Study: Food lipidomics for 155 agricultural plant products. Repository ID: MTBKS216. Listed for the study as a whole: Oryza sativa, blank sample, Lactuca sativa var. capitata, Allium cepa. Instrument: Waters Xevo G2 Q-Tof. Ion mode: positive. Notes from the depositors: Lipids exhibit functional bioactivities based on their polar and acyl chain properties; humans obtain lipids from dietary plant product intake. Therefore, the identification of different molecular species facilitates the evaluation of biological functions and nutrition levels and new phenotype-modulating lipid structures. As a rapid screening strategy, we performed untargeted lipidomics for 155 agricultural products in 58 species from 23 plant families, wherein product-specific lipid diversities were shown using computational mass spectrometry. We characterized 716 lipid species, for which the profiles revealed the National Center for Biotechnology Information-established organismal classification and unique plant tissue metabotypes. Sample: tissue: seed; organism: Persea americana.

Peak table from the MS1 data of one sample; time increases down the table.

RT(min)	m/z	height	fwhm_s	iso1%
6.36	207.1544	3.4e2	3	-
6.36	904.7693	3.3e2	3	-
6.36	902.7448	7.6e2	7	-
6.36	884.7368	6.9e2	2	-
6.36	949.7865	4.2e2	2	-
6.36	713.6719	3.7e2	2	-
6.36	632.5967	3.3e2	3	-
6.37	632.6143	4.8e2	2	-
6.37	427.3772	3.6e2	3	47
6.37	391.2814	1.6e3	3	-
6.38	712.6791	1.0e3	4	38
6.38	682.6630	8.2e2	2	-
6.38	832.6713	5.3e2	2	-
6.38	207.1649	4.4e2	1	-
6.38	206.1562	4.4e2	2	-
6.38	909.7433	3.7e2	2	-
6.38	930.7908	3.4e2	3	-
6.38	884.7165	7.4e2	4	-
6.38	970.7805	4.3e2	2	-
6.39	928.7510	8.1e2	2	-
6.39	949.7799	3.5e2	2	-
6.39	758.5607	1.1e3	2	-
6.39	169.1306	7.1e2	2	-
6.39	943.7806	5.6e2	1	-
6.39	338.3416	5.3e2	3	-
6.40	832.2479	1.4e3	4	-
6.40	111.0916	5.1e2	10	-
6.40	913.7645	4.7e2	4	-
6.40	199.1666	4.6e2	2	-
6.40	832.7139	3.5e2	2	-
6.40	784.5889	7.7e2	2	-
6.40	871.5868	5.4e2	2	-
6.40	786.6124	4.9e2	5	-
6.40	858.7410	3.4e2	2	-
6.40	391.2852	1.8e3	23	-
6.40	833.2442	1.5e3	2	-
6.40	128.1105	4.0e2	1	-
6.41	129.1006	6.7e2	1	-
6.41	167.0323	5.5e2	3	-
6.41	151.1224	4.2e2	2	-
6.41	125.1099	3.7e2	2	-
6.41	834.2371	1.2e3	3	-
6.41	149.9344	8.3e2	4	-
6.41	785.5938	3.4e2	4	-
6.42	784.5804	6.9e2	3	-
6.42	219.1732	5.6e2	2	-
6.42	575.4982	5.2e2	2	-
6.42	690.5142	4.7e2	3	-
6.42	886.7558	3.8e2	2	-
6.42	903.7479	5.5e2	7	-
6.42	694.6614	3.9e2	2	-
6.43	171.1503	8.3e2	5	-
6.43	835.2513	6.9e2	3	-
6.43	207.1589	3.5e2	2	-
6.43	908.7374	4.8e2	2	-
6.43	688.4970	3.3e2	1	-
6.44	758.5733	1.2e3	4	-
6.44	169.1327	8.7e2	13	-
6.44	301.2308	5.1e2	2	-
6.44	870.7043	4.4e2	2	-
6.44	912.7587	4.2e2	3	-
6.44	944.7931	4.2e2	3	-
6.44	128.1054	3.8e2	2	-
6.44	129.1039	3.8e2	2	-
6.44	761.5902	3.7e2	6	-
6.44	391.2808	1.7e3	2	-
6.44	149.0232	1.5e3	2	-
6.44	207.1536	3.5e2	3	-
6.44	427.3726	6.0e2	2	-
6.44	836.2245	3.4e2	2	-
6.45	758.6059	4.7e2	2	-
6.45	834.2554	4.2e2	2	-
6.45	301.2164	3.8e2	4	-
6.45	338.3412	3.7e2	2	-
6.45	149.0185	7.5e2	3	-
6.45	928.7555	6.0e2	2	-
6.45	943.7622	4.7e2	1	-
6.46	125.1057	4.0e2	5	-
6.46	871.5700	8.9e2	1	-
6.47	149.9309	1.2e3	23	-
6.47	715.5052	5.0e2	1	-
6.47	128.1042	4.7e2	3	-
6.47	188.9552	8.2e2	7	-
6.47	886.7410	3.7e2	2	-
6.48	784.5907	6.0e2	3	-
6.48	251.1880	4.3e2	2	-
6.48	716.5342	3.6e2	2	-
6.48	969.7843	5.8e2	4	89
6.49	759.5681	4.7e2	1	-
6.49	944.7759	3.5e2	3	-
6.49	209.0762	6.0e2	2	-
6.49	1027.8407	3.8e2	2	-
6.49	1059.8579	3.6e2	1	-
6.50	183.1506	4.6e2	2	-
6.50	427.3791	8.2e2	3	-
6.51	783.5660	4.4e2	3	-
6.51	886.7402	4.4e2	3	-
6.51	929.7983	4.0e2	2	-
6.51	758.5772	8.1e2	3	-
6.51	971.7991	6.1e2	1	-
6.51	872.5778	4.1e2	3	-
6.52	170.1289	1.2e3	6	-
6.52	856.6824	1.2e3	2	-
6.52	772.2875	1.1e3	2	-
6.52	784.5793	6.0e2	2	-
6.52	775.2743	5.8e2	1	72
6.53	934.7680	7.2e2	3	-
6.53	933.7485	6.4e2	3	-
6.53	1058.8180	5.0e2	2	-
6.53	870.7114	4.6e2	3	-
6.53	199.1692	4.0e2	3	-
6.53	736.6760	3.6e2	2	-
6.53	169.1358	6.1e2	2	-
6.54	774.2818	1.2e3	3	45
6.55	772.2660	1.6e3	4	-
6.55	886.7595	5.4e2	2	-
6.55	737.6887	4.2e2	1	-
6.55	773.2743	1.6e3	3	-
6.55	760.5805	7.0e2	4	-
6.55	279.1602	5.0e2	6	-
6.55	1058.8405	4.0e2	4	-
6.55	694.6431	1.5e3	3	-
6.55	933.7662	1.0e3	2	-
6.55	783.5869	3.4e2	2	-
6.56	167.0349	8.4e2	2	-
6.56	906.7562	7.4e2	2	-
6.56	914.7874	5.0e2	3	-
6.56	694.6313	1.2e3	2	52
6.56	149.0213	1.1e3	1	-
6.57	905.7707	5.0e2	5	-
6.57	142.1187	4.8e2	1	-
6.58	720.6791	3.7e2	2	-
6.58	928.7601	3.6e2	2	-
6.59	153.1290	3.9e2	2	-
6.59	183.1474	3.8e2	4	-
6.59	190.9568	1.1e3	1	-
6.59	953.7979	5.2e2	2	-
6.59	696.6558	5.2e2	2	-
6.59	171.1543	3.8e2	2	-
6.59	946.7963	3.8e2	2	-
6.60	904.7741	1.7e3	3	-
6.60	953.7687	5.1e2	2	-
6.60	871.5580	3.4e2	2	-
6.60	170.1255	1.1e3	4	-
6.60	427.3719	5.9e2	1	-
6.60	167.0323	4.3e2	4	-
6.61	139.1234	5.4e2	4	-
6.61	111.0965	4.7e2	1	-
6.61	946.7749	4.3e2	1	-
6.61	844.6833	6.7e2	3	-
6.61	782.5744	4.5e2	5	-
6.61	128.1086	3.7e2	5	-
6.62	696.6941	1.1e3	3	-
6.62	756.5451	6.2e2	3	-
6.62	760.5578	5.4e2	3	-
6.62	904.7556	5.1e2	3	-
6.63	912.7645	6.2e2	2	-
6.63	931.7689	6.2e2	3	-
6.63	786.5860	4.7e2	3	-
6.63	860.7219	4.5e2	3	-
6.63	199.1685	4.8e2	3	-
6.63	844.6704	6.2e2	3	-
6.63	866.6846	5.5e2	2	-
6.65	690.5142	7.2e2	3	-
6.65	169.1350	7.0e2	8	-
6.65	696.6848	5.9e2	2	-
6.65	972.7993	4.2e2	3	-
6.65	930.7748	8.3e2	4	-
6.65	784.5746	5.4e2	3	-
6.65	839.6799	3.5e2	3	-
6.65	171.1506	5.7e2	5	-
6.65	155.1188	4.8e2	2	-
6.65	931.8045	4.7e2	2	-
6.65	338.3391	4.0e2	4	-
6.66	910.7515	7.2e2	6	56
6.66	301.2162	5.6e2	5	-
6.66	716.5320	5.1e2	3	-
6.66	183.1513	4.5e2	4	-
6.67	884.7309	4.1e2	3	-
6.68	149.0247	9.2e2	4	-
6.68	427.3755	5.7e2	3	-
6.68	759.5723	4.4e2	3	-
6.68	1058.8352	4.2e2	4	-
6.68	784.5968	7.7e2	7	-
6.68	128.1054	5.0e2	7	-
6.69	392.2845	4.6e2	4	-
6.69	886.7714	3.9e2	3	69
6.69	111.0911	5.8e2	4	-
6.70	886.7599	6.4e2	4	76
6.70	279.1577	3.7e2	3	-
6.70	906.7666	7.6e2	1	-
6.70	758.5691	7.4e2	4	-
6.70	889.7604	6.3e2	2	-
6.70	129.1037	6.3e2	2	-
6.70	572.5454	5.3e2	2	-
6.70	125.1095	4.4e2	2	-
6.71	114.0952	3.5e2	1	-
6.71	889.7720	5.2e2	2	-
6.71	139.1229	3.9e2	1	-
6.72	171.1460	7.0e2	2	-
